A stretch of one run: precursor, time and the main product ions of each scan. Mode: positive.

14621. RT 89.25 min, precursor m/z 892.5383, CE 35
295.2774|0.23, 355.0585|0.12, 373.0721|0.37
401.0345|0.12, 418.1622|0.11, 473.1339|0.04
485.3605|0.09, 487.4949|0.05, 507.8677|0.12
536.3587|0.06, 578.3105|0.06, 599.9907|0.14
622.1841|0.17, 640.5154|0.05, 772.0113|0.14
772.7265|0.03, 787.4357|0.05, 788.4402|0.02
797.4304|0.07, 875.2759|0.85, 876.3863|1.00

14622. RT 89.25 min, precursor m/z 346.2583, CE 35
132.9322|0.07, 146.9077|0.07, 153.0917|0.05
167.1964|0.06, 183.0338|0.12, 193.2328|0.06
206.9663|0.08, 211.2133|0.11, 223.2223|0.08
227.1477|0.22, 233.1391|0.06, 250.0807|0.08
253.2414|0.12, 275.2294|0.05, 279.2506|0.73
293.3029|0.10, 296.9799|0.09, 300.2360|0.06
310.6866|0.09, 314.9359|0.14, 328.1313|1.00
329.0703|0.27

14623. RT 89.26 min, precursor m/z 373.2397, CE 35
121.0924|0.06, 147.0023|0.02, 162.8913|0.02
173.0955|0.02, 187.0354|0.03, 197.1039|0.03
201.2221|0.03, 214.8232|0.03, 223.0127|0.03
229.0642|0.02, 243.1687|0.04, 255.9845|0.03
279.2631|0.19, 281.3190|0.14, 283.7738|0.05
297.1870|0.05, 313.0104|0.02, 314.8942|0.02
323.7117|0.02, 327.0938|0.07, 337.2763|0.17
355.2143|1.00

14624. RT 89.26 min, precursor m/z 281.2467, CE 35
111.1092|0.02, 135.0609|0.02, 137.0394|0.03
146.9535|0.02, 151.1859|0.05, 155.0097|0.02
160.9680|0.03, 162.8764|0.05, 163.9758|0.02
169.0837|0.12, 179.1246|0.02, 181.2046|0.02
183.0423|0.06, 205.1617|0.12, 217.1463|0.02
221.1641|0.10, 223.2183|0.12, 239.1019|0.19
245.2072|0.54, 250.1932|0.02, 263.1922|1.00
265.1500|0.02

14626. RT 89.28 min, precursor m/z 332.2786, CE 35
161.1356|0.18, 168.9567|0.17, 184.8884|0.09
188.7977|0.06, 193.0819|0.12, 198.2552|0.03
225.1113|0.07, 231.7675|0.14, 235.1348|0.13
249.9041|0.05, 254.8098|0.06, 261.3292|0.24
265.1011|0.02, 279.2819|0.56, 282.9796|0.34
290.7024|0.10, 296.1750|0.09, 301.3405|0.12
305.0411|0.15, 314.1470|1.00, 315.0143|0.48
318.2362|0.06

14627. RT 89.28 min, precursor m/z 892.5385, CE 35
252.0599|0.04, 262.8076|0.04, 297.0782|0.06
312.3005|0.05, 328.3654|0.04, 373.3173|0.06
374.4418|0.04, 398.1246|0.05, 411.2773|0.07
417.1624|0.05, 533.8802|0.05, 566.9622|0.04
596.3403|0.13, 631.6088|0.05, 699.2756|0.08
744.4119|0.03, 771.2115|0.09, 772.4008|0.12
847.2855|0.03, 858.3701|0.04, 875.1453|0.60
876.2753|1.00

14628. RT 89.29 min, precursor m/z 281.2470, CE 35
119.0637|0.03, 122.9265|0.04, 146.9695|0.04
149.1228|0.06, 151.0491|0.03, 154.9247|0.07
161.1010|0.05, 168.9410|0.04, 183.0888|0.03
189.2148|0.04, 197.1852|0.08, 198.9300|0.04
206.1742|0.03, 207.1487|0.07, 211.0874|0.04
217.1793|0.05, 221.1001|0.04, 223.1485|0.07
239.1491|0.28, 245.2812|0.59, 263.2670|1.00
278.8061|0.04

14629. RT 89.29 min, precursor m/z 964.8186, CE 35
910.4918|1.00

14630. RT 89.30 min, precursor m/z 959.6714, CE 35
415.4244|0.53, 888.9886|0.33, 923.2008|1.00

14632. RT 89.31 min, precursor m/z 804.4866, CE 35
309.0190|0.02, 353.0900|0.02, 366.2587|0.04
373.1111|0.05, 403.0782|0.02, 417.0054|0.06
523.0615|0.02, 531.4457|0.03, 549.2006|0.08
593.1646|0.02, 611.4823|0.02, 637.2413|0.05
639.3189|0.03, 665.6189|0.03, 683.3583|0.21
699.0925|0.02, 743.2366|0.08, 749.7380|0.02
769.2175|0.02, 773.1066|0.04, 774.9788|0.03
787.2213|1.00

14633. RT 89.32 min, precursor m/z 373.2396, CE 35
151.0264|0.09, 155.0647|0.04, 162.9953|0.04
173.0690|0.04, 197.0556|0.06, 208.9050|0.05
215.1327|0.10, 223.1714|0.03, 257.3141|0.07
269.3176|0.05, 279.2017|0.38, 281.2971|0.16
292.8719|0.05, 313.0852|0.04, 316.1960|0.05
324.1261|0.05, 327.0195|0.08, 337.2896|0.06
339.3783|0.15, 341.6943|0.05, 355.2352|1.00
364.8029|0.07

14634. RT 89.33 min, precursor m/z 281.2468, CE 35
95.0441|0.06, 111.0017|0.06, 137.0418|0.04
140.8892|0.05, 154.9733|0.08, 163.1046|0.06
164.9938|0.04, 168.9584|0.06, 183.0716|0.08
189.2424|0.03, 197.0461|0.06, 199.0119|0.05
205.0779|0.11, 211.1146|0.05, 217.0439|0.07
221.1162|0.07, 223.1739|0.19, 239.2910|0.41
250.0990|0.04, 253.2118|0.05, 263.2637|1.00
264.9101|0.03

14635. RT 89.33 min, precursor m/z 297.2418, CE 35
137.0248|0.03, 138.9206|0.05, 148.0710|0.05
154.0417|0.03, 168.2075|0.03, 169.9824|0.04
179.9754|0.09, 183.8503|0.04, 186.1931|0.03
208.1836|0.03, 212.1125|0.09, 215.9087|0.04
221.0167|0.04, 222.2202|0.04, 226.1613|0.05
238.1794|0.07, 240.2423|0.18, 244.2935|0.04
251.9609|0.07, 257.8631|0.04, 280.1162|1.00
281.0069|0.06

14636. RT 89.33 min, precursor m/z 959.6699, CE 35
343.4116|0.21, 625.5887|0.15, 645.1461|0.20
738.4927|0.78, 915.7890|1.00

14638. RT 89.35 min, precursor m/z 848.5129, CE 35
293.1210|0.02, 309.2312|0.03, 355.3677|0.02
373.2559|0.13, 397.2815|0.06, 424.8174|0.02
463.3895|0.02, 549.3314|0.02, 551.0687|0.03
577.2513|0.04, 589.3240|0.02, 593.2303|0.02
611.5356|0.02, 636.8057|0.03, 655.1153|0.03
683.6958|0.02, 699.4269|0.03, 727.3690|0.18
758.7720|0.02, 787.0887|0.03, 830.8823|0.29
831.4991|1.00

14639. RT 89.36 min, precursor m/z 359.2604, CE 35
187.0258|0.03, 211.2545|0.01, 247.3116|0.05
251.2354|0.27, 265.2124|0.10, 287.2651|0.01
303.2050|0.01, 313.3363|0.02, 315.3106|0.03
317.9253|0.01, 323.2551|0.03, 327.1700|0.01
328.2480|0.01, 341.3081|1.00, 343.1644|0.01

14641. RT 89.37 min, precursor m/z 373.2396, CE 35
153.0280|0.02, 173.1328|0.04, 179.9011|0.02
198.9116|0.02, 233.0443|0.05, 243.2113|0.03
257.2180|0.03, 259.2600|0.03, 265.1517|0.05
267.0114|0.02, 271.0076|0.02, 273.2523|0.09
279.1626|0.22, 280.1694|0.02, 281.2794|0.21
306.0713|0.02, 309.2346|0.02, 338.3909|0.07
341.7635|0.04, 355.2892|1.00, 355.9307|0.02
364.3355|0.02

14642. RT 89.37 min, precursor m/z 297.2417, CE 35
96.9018|0.03, 136.1034|0.03, 138.0043|0.02
156.9428|0.02, 183.1069|0.04, 184.0645|0.04
197.0112|0.03, 198.1304|0.02, 200.1995|0.02
208.2292|0.02, 211.1609|0.04, 212.0818|0.02
221.9753|0.02, 225.2135|0.05, 237.1500|0.03
238.0836|0.03, 239.2126|0.04, 240.1869|0.10
241.2482|0.03, 252.2659|0.02, 262.2986|0.02
280.2103|1.00

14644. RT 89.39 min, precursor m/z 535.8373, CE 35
217.0544|0.35, 249.0624|0.13, 287.0232|0.18
351.0245|0.17, 369.1934|0.12, 391.1445|0.71
394.4190|0.18, 414.3016|0.37, 461.0355|0.27
463.7576|0.34, 474.5150|0.20, 477.5506|0.27
489.2891|0.27, 493.8317|0.15, 494.4970|0.30
495.2930|0.42, 500.1700|0.17, 512.9426|0.16
517.4830|1.00, 518.3718|0.25, 520.5743|0.28
526.4582|0.17

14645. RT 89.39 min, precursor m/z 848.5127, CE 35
265.0508|0.01, 309.2126|0.01, 311.3348|0.02
327.2592|0.02, 353.1940|0.02, 373.2408|0.11
399.1939|0.02, 400.4904|0.02, 416.9103|0.02
532.7032|0.01, 577.5234|0.04, 593.2812|0.04
615.7385|0.01, 639.5231|0.01, 681.4802|0.01
727.1136|0.10, 743.1603|0.04, 743.9430|0.01
781.4903|0.01, 786.9537|0.04, 813.0319|0.01
831.3648|1.00

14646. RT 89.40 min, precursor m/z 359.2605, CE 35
118.9424|0.01, 134.9607|0.02, 162.9282|0.01
165.0984|0.02, 169.0584|0.01, 194.0498|0.01
201.2216|0.01, 203.2191|0.02, 205.1185|0.03
233.2561|0.04, 239.2099|0.02, 245.2722|0.01
247.1201|0.06, 251.2607|0.28, 265.1201|0.12
284.1897|0.02, 291.1675|0.02, 323.3173|0.03
327.8510|0.01, 341.3507|1.00, 342.3435|0.02
350.8667|0.02

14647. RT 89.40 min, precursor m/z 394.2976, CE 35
171.0796|0.15, 262.2520|0.14, 277.8715|0.12
291.2137|0.19, 295.2345|0.25, 296.1414|0.16
299.1766|0.14, 305.8390|0.16, 308.3086|0.12
320.2441|0.20, 324.1259|0.14, 327.0965|0.10
332.0306|0.22, 333.9183|0.17, 341.1588|0.51
348.1010|0.22, 350.9976|0.28, 352.7190|0.35
358.2917|0.41, 359.2201|0.15, 376.2180|1.00
377.1836|0.69

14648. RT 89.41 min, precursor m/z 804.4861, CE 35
249.2615|0.02, 276.8969|0.03, 309.2007|0.02
311.1876|0.02, 313.0907|0.04, 373.3540|0.06
401.0340|0.02, 416.8555|0.03, 419.4913|0.01
443.0209|0.02, 548.7810|0.01, 567.2077|0.02
581.6634|0.02, 593.1501|0.05, 637.5050|0.02
655.3441|0.03, 683.3068|0.10, 699.4621|0.01
749.5892|0.01, 785.8138|0.02, 787.3126|1.00
788.9151|0.02

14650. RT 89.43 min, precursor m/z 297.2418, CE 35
123.0276|0.02, 138.8563|0.02, 152.9549|0.03
168.9004|0.02, 182.9492|0.03, 185.2125|0.02
197.1100|0.06, 198.8928|0.03, 203.0743|0.02
209.2293|0.02, 211.1333|0.06, 213.0658|0.02
221.1302|0.04, 225.0853|0.09, 233.2404|0.03
237.1906|0.03, 239.1947|0.26, 251.1829|0.04
255.2786|0.03, 257.0166|0.02, 261.2173|0.03
279.1807|1.00

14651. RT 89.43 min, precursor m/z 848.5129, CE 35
251.1622|0.01, 311.1406|0.03, 329.1530|0.02
373.3079|0.04, 399.3602|0.03, 401.3128|0.02
417.1150|0.03, 440.8786|0.03, 462.9392|0.03
497.3556|0.01, 503.2621|0.01, 505.1328|0.03
507.0344|0.03, 577.4857|0.02, 681.3677|0.03
699.0905|0.02, 727.4084|0.14, 731.4265|0.01
787.4723|0.08, 807.7444|0.02, 811.6433|0.01
831.2703|1.00

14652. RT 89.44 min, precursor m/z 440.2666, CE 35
130.9131|0.17, 139.0229|0.30, 154.8662|0.26
159.0119|0.20, 165.2136|0.19, 203.1783|0.13
210.9369|0.15, 221.0338|0.21, 226.8934|0.31
248.0706|0.11, 307.2723|0.22, 320.1703|0.30
365.9785|0.25, 382.3997|0.46, 387.0240|0.33
396.8062|0.14, 405.1770|0.87, 409.2702|0.16
421.1610|0.44, 422.1197|1.00, 423.3759|0.52
425.0684|0.11

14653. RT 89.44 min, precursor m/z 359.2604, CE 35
135.1309|0.02, 187.0157|0.02, 190.9075|0.02
233.2565|0.02, 247.2244|0.02, 251.2759|0.29
253.2759|0.01, 265.1976|0.06, 315.3568|0.03
323.2867|0.03, 341.2473|1.00

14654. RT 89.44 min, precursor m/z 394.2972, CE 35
148.9174|0.19, 162.9380|0.18, 171.0729|0.11
184.9732|0.15, 209.2115|0.50, 290.9774|0.23
323.1585|0.19, 327.1738|0.28, 335.2589|0.12
340.7914|0.30, 341.3964|0.31, 347.3697|0.30
353.1724|0.37, 359.1310|0.06, 376.3836|1.00
377.3990|0.10

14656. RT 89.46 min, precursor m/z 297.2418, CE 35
122.9880|0.01, 137.1261|0.01, 139.0725|0.03
153.0277|0.02, 169.0536|0.03, 183.1293|0.04
185.0864|0.03, 197.0633|0.07, 199.1406|0.03
203.2361|0.02, 211.1417|0.06, 221.1076|0.03
225.1903|0.06, 227.1659|0.03, 233.2162|0.03
237.2888|0.03, 239.2281|0.21, 243.2399|0.03
251.2412|0.05, 256.9791|0.02, 261.2630|0.04
279.2445|1.00

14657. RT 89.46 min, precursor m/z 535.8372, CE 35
248.1811|0.68, 281.0065|0.23, 329.1696|0.14
423.3673|0.92, 450.0405|0.28, 488.8750|0.53
507.3842|1.00, 518.4885|0.78

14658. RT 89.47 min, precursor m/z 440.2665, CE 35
171.0949|0.16, 189.0056|0.06, 196.9788|0.05
209.1754|0.05, 225.1856|0.09, 240.8683|0.07
250.8336|0.06, 257.0407|0.19, 275.3156|0.05
336.7976|0.05, 339.2409|0.10, 342.0501|0.05
356.9767|0.05, 386.7517|0.20, 387.4491|0.06
391.3007|0.10, 394.0812|0.22, 405.0566|0.26
419.4102|0.05, 422.1854|1.00, 423.1104|0.08
425.4764|0.08

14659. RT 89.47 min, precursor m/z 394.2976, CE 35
167.1471|0.05, 177.0146|0.05, 199.0410|0.04
217.1126|0.36, 229.1482|0.22, 237.0370|0.14
238.9495|0.08, 254.8034|0.18, 269.1046|0.05
271.1464|0.28, 282.0318|0.12, 311.1717|0.12
334.4149|0.44, 341.3788|0.47, 344.9750|0.20
353.2359|0.12, 359.1237|0.18, 366.1331|0.16
367.1029|0.20, 376.2640|1.00, 380.3474|0.29
388.0523|0.25

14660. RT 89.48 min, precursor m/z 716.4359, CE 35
309.2126|0.02, 311.2394|0.04, 313.0984|0.02
373.3198|0.03, 378.4519|0.04, 491.1076|0.01
505.2562|0.04, 507.4019|0.03, 577.3904|0.05
593.4571|0.09, 595.2065|0.08, 611.3199|0.03
647.7910|0.03, 655.4936|0.03, 680.2521|0.02
698.3353|0.37, 699.4178|1.00

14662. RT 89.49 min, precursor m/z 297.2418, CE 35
138.9402|0.02, 168.9316|0.02, 182.8683|0.04
185.2387|0.02, 197.1035|0.04, 199.1103|0.01
202.9145|0.02, 211.0798|0.03, 213.1059|0.03
221.1917|0.05, 225.2025|0.06, 233.1740|0.02
237.1909|0.06, 239.1637|0.24, 241.1255|0.02
243.2393|0.03, 251.2538|0.04, 253.1217|0.02
255.2172|0.04, 257.0797|0.02, 261.2834|0.03
279.1812|1.00

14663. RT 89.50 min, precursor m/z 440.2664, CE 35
159.1515|0.09, 175.1212|0.14, 205.1420|0.10
207.0505|0.12, 241.2089|0.12, 250.9698|0.20
280.8635|0.09, 288.8683|0.17, 322.1556|0.15
323.3305|0.15, 339.6656|0.23, 353.2556|0.18
356.9723|0.15, 367.0798|0.13, 369.3758|0.21
387.1577|0.13, 394.4276|0.21, 404.8955|0.63
409.4126|0.34, 421.1939|0.15, 422.1981|1.00
423.2262|0.58

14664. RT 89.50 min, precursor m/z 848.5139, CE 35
295.1953|0.03, 311.3068|0.03, 353.0653|0.03
355.2625|0.02, 373.0461|0.04, 401.3111|0.03
417.2595|0.03, 417.9312|0.02, 507.4376|0.04
548.9625|0.04, 578.4232|0.02, 594.5405|0.03
637.3080|0.03, 699.3401|0.04, 727.2867|0.17
728.1055|0.07, 728.7488|0.03, 743.3999|0.04
789.6397|0.06, 831.4020|1.00, 832.4149|0.55
840.5751|0.05

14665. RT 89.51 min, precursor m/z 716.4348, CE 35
225.1682|0.01, 265.2059|0.02, 307.0670|0.01
313.1479|0.02, 368.3875|0.03, 373.3867|0.03
417.0601|0.01, 461.0573|0.02, 465.9232|0.02
497.9440|0.02, 523.0283|0.01, 575.5043|0.02
595.4625|0.14, 598.2486|0.01, 611.4571|0.02
628.3997|0.02, 655.2010|0.01, 668.7556|0.02
680.2326|0.01, 681.1589|0.04, 698.7347|0.26
699.3386|1.00

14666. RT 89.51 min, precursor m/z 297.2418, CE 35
136.0355|0.02, 183.0817|0.03, 184.1479|0.04
186.1477|0.02, 197.2287|0.02, 198.0416|0.03
199.0384|0.02, 211.1690|0.04, 212.2579|0.05
214.1011|0.02, 226.2003|0.09, 230.1030|0.03
239.2563|0.09, 240.2403|0.19, 242.2484|0.02
251.2340|0.02, 252.2835|0.02, 262.1914|0.03
263.0332|0.03, 267.1295|0.02, 270.1898|0.03
280.2311|1.00

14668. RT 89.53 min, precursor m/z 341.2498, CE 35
122.9509|0.03, 151.0755|0.02, 175.1625|0.01
179.1332|0.01, 248.2976|0.01, 249.2819|0.02
287.3190|0.02, 294.2503|0.02, 301.1429|0.05
307.2336|0.05, 312.2672|0.01, 325.2302|1.00
326.3607|0.02

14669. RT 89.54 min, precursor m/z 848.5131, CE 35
311.3152|0.06, 339.1163|0.05, 343.1187|0.04
374.3732|0.04, 384.8912|0.04, 401.7939|0.04
411.2219|0.04, 415.0831|0.04, 417.1252|0.04
481.5838|0.03, 490.5251|0.12, 565.8004|0.05
568.0440|0.06, 610.3606|0.05, 681.2576|0.06
727.2238|0.18, 728.2418|0.27, 753.8415|0.05
788.6043|0.06, 831.2784|1.00, 832.3745|0.90
834.0403|0.11

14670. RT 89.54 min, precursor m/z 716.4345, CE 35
225.0677|0.02, 269.1534|0.01, 313.1441|0.02
338.3513|0.01, 362.1289|0.01, 373.3681|0.02
397.0341|0.02, 416.9517|0.03, 445.3395|0.05
447.3434|0.03, 503.8965|0.03, 504.5021|0.01
506.8970|0.02, 567.2545|0.03, 593.1454|0.04
595.2371|0.07, 610.9133|0.01, 667.2938|0.02
681.1993|0.04, 698.1825|0.04, 699.2843|1.00
699.9708|0.02

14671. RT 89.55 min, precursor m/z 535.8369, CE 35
169.9036|0.24, 225.2158|0.10, 267.1465|0.43
289.2117|0.10, 297.2900|0.17, 337.2786|0.34
343.1487|0.06, 378.3228|0.23, 399.4042|0.44
421.3862|0.29, 431.6608|1.00, 434.4028|0.19
447.2065|0.05, 476.4141|0.19, 477.7627|0.14
489.9491|0.12, 508.7177|0.52, 517.1785|0.87
518.2770|0.45, 519.0085|0.11

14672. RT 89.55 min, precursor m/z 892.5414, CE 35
241.2112|0.16, 249.1685|0.11, 290.3320|0.02
311.1664|0.03, 372.9587|0.13, 415.3129|0.08
416.8264|0.19, 485.5475|0.18, 548.8124|0.07
551.2302|0.09, 591.4193|0.07, 593.3465|0.11
599.8651|0.03, 699.5096|0.04, 710.4859|0.10
714.5916|0.06, 759.0212|0.04, 787.2321|0.07
804.9856|0.06, 846.7090|0.03, 860.9872|0.07
875.4467|1.00

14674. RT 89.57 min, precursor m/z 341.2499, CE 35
121.1191|0.02, 172.9498|0.02, 183.1440|0.01
187.0712|0.02, 247.1409|0.04, 299.2096|0.02
305.2796|0.03, 313.2170|0.01, 323.2359|1.00

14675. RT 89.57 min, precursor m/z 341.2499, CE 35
123.0887|0.01, 136.9118|0.02, 301.3377|0.05
307.2917|0.04, 315.3076|0.01, 323.2504|0.01
324.2876|0.03, 325.2640|1.00, 326.1574|0.01

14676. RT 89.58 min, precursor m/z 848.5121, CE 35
353.2736|0.04, 373.3968|0.12, 374.2491|0.04
415.2511|0.03, 417.1904|0.05, 418.0472|0.03
441.1158|0.04, 485.3264|0.05, 507.4413|0.03
529.4297|0.03, 550.2245|0.05, 568.9774|0.06
575.5468|0.04, 578.1946|0.05, 593.1925|0.03
726.6439|0.06, 727.4402|0.05, 728.2039|0.11
765.9150|0.09, 787.4393|0.06, 831.3208|1.00
832.3375|0.53

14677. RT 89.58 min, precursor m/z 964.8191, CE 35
336.1371|0.40, 459.6552|0.41, 524.2518|0.28
536.7204|0.12, 635.6456|0.26, 708.4397|0.39
761.2902|0.20, 823.0014|0.07, 862.7076|0.29
889.6462|0.14, 920.4230|0.51, 935.0747|1.00

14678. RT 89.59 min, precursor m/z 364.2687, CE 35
133.0834|0.21, 151.0758|0.39, 155.0721|0.20
169.1333|0.32, 181.0589|0.51, 201.0988|0.64
206.9890|0.59, 211.2098|0.31, 235.2929|0.62
237.0553|0.60, 248.2348|0.23, 251.2914|0.27
254.2900|0.37, 323.2299|0.64, 332.3001|0.14
333.1532|0.51, 346.3620|1.00, 347.4187|0.97

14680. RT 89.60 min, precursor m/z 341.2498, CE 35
135.0573|0.02, 168.9975|0.02, 172.9654|0.02
187.0362|0.02, 196.9493|0.01, 210.9631|0.01
245.2173|0.01, 247.1334|0.04, 299.2894|0.01
305.2413|0.05, 313.1675|0.01, 323.2719|1.00

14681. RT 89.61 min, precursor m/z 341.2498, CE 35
109.1172|0.01, 110.9810|0.01, 123.0441|0.01
226.9541|0.01, 242.9060|0.02, 247.1880|0.01
249.2797|0.02, 273.1477|0.01, 297.1212|0.02
301.2224|0.04, 307.2654|0.05, 312.3547|0.01
325.2087|1.00

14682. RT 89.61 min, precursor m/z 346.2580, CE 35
124.9575|0.08, 186.8846|0.10, 193.0264|0.10
208.9660|0.09, 219.2126|0.09, 225.1492|0.08
227.1765|0.27, 235.1474|0.06, 251.2626|0.17
253.1578|0.07, 255.3152|0.09, 272.0374|0.06
279.2817|1.00, 295.1965|0.07, 296.9623|0.13
304.8914|0.09, 309.1938|0.10, 310.1851|0.48
311.1339|0.08, 314.8919|0.06, 327.2403|0.29
329.4100|0.17

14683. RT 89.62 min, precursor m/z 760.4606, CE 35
225.0317|0.02, 307.9644|0.01, 309.3574|0.02
313.2375|0.01, 331.3169|0.02, 353.3770|0.05
373.3585|0.03, 417.1267|0.03, 460.9401|0.02
462.3347|0.02, 489.2941|0.07, 494.4938|0.03
535.1213|0.01, 636.7022|0.02, 639.4708|0.10
655.0594|0.01, 683.5876|0.01, 699.0981|0.03
743.1561|1.00, 743.8095|0.08, 757.7371|0.01

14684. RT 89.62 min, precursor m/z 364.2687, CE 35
108.8931|0.07, 128.9189|0.11, 137.0445|0.15
160.1895|0.12, 253.0070|0.10, 259.2755|0.10
281.2357|0.13, 295.1225|0.11, 297.3433|0.27
315.0397|0.10, 319.8881|0.14, 322.2399|0.11
323.1448|0.28, 326.4001|0.11, 329.1599|0.22
333.0470|0.09, 336.0596|0.07, 346.1643|1.00
347.1336|0.73, 348.2533|0.15, 349.3753|0.11
355.3036|0.10

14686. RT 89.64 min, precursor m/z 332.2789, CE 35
151.0564|0.10, 152.9590|0.52, 177.1537|0.11
206.9513|0.16, 211.2245|0.23, 218.7811|0.10
227.1336|0.51, 239.1236|0.25, 241.1021|0.21
248.9179|0.11, 259.2495|0.17, 261.2757|1.00
265.2026|0.08, 271.1948|0.13, 279.2824|0.81
283.0605|0.08, 286.9897|0.16, 296.3218|0.45
300.9562|0.12, 303.9074|0.35, 314.2374|0.51
314.9880|0.69

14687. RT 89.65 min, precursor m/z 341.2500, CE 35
143.0435|0.02, 169.0994|0.01, 173.0548|0.01
185.0975|0.01, 187.0162|0.02, 197.1485|0.01
205.2623|0.01, 209.1646|0.01, 211.0154|0.01
247.2854|0.05, 299.1405|0.03, 305.3524|0.03
323.2960|1.00

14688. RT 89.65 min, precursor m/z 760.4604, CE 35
225.2256|0.05, 271.2107|0.04, 309.3401|0.02
313.2970|0.02, 353.1784|0.04, 373.0242|0.06
417.1719|0.03, 419.3032|0.02, 489.3425|0.02
504.9143|0.02, 523.1329|0.03, 602.5028|0.03
611.1818|0.04, 637.2967|0.03, 639.4003|0.24
655.4240|0.03, 658.2504|0.02, 699.4427|0.08
740.9892|0.02, 742.6107|0.19, 743.2618|1.00
744.5256|0.03

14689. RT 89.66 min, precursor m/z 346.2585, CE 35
109.0130|0.16, 119.0459|0.08, 138.9134|0.07
167.1338|0.20, 183.1725|0.08, 185.2287|0.10
211.2576|0.07, 221.1047|0.08, 225.2185|0.07
227.1100|0.36, 233.7587|0.07, 235.0920|0.07
253.1223|0.08, 255.0166|0.08, 279.2521|1.00
293.2783|0.12, 296.9973|0.20, 310.0512|0.35
314.6777|0.10, 327.3398|0.10, 328.0612|0.28
328.7030|0.47

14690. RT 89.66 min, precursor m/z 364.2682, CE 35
121.1213|0.08, 123.0233|0.15, 138.0201|0.13
194.9931|0.17, 228.9219|0.15, 235.1871|0.12
259.1991|0.14, 265.3294|0.18, 266.2599|0.12
276.9894|0.13, 293.2231|0.12, 295.2243|0.23
320.6908|0.17, 322.3091|0.23, 323.1509|0.36
328.0449|0.24, 328.8957|0.28, 330.0422|0.08
332.9456|0.10, 346.1306|0.94, 346.9840|0.11
355.4109|1.00

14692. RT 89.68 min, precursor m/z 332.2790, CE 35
134.9367|0.05, 167.8640|0.04, 197.1713|0.11
205.0203|0.21, 209.0089|0.05, 210.9527|0.21
221.0897|0.26, 223.2144|0.10, 227.1980|0.16
233.2362|0.06, 240.8865|0.42, 255.1425|0.11
265.2594|0.03, 271.3162|0.09, 279.2440|0.92
281.1750|0.19, 283.1662|0.58, 287.1833|0.12
297.0201|0.73, 301.1132|0.17, 314.0428|0.79
315.0832|1.00

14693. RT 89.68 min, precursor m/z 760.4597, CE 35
283.1968|0.04, 312.9802|0.03, 353.1108|0.04
357.1633|0.02, 373.3632|0.03, 417.2070|0.09
478.6982|0.03, 507.4590|0.03, 517.6774|0.02
549.0422|0.02, 561.9357|0.02, 639.1533|0.14
696.5167|0.02, 699.4157|0.06, 702.3924|0.04
707.3061|0.06, 724.0151|0.02, 725.1511|0.04
734.8717|0.08, 742.0043|0.05, 743.2252|1.00
743.8757|0.02

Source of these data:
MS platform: LTQ-FT (Thermo Fisher Scientific)
Run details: blank injection
Project: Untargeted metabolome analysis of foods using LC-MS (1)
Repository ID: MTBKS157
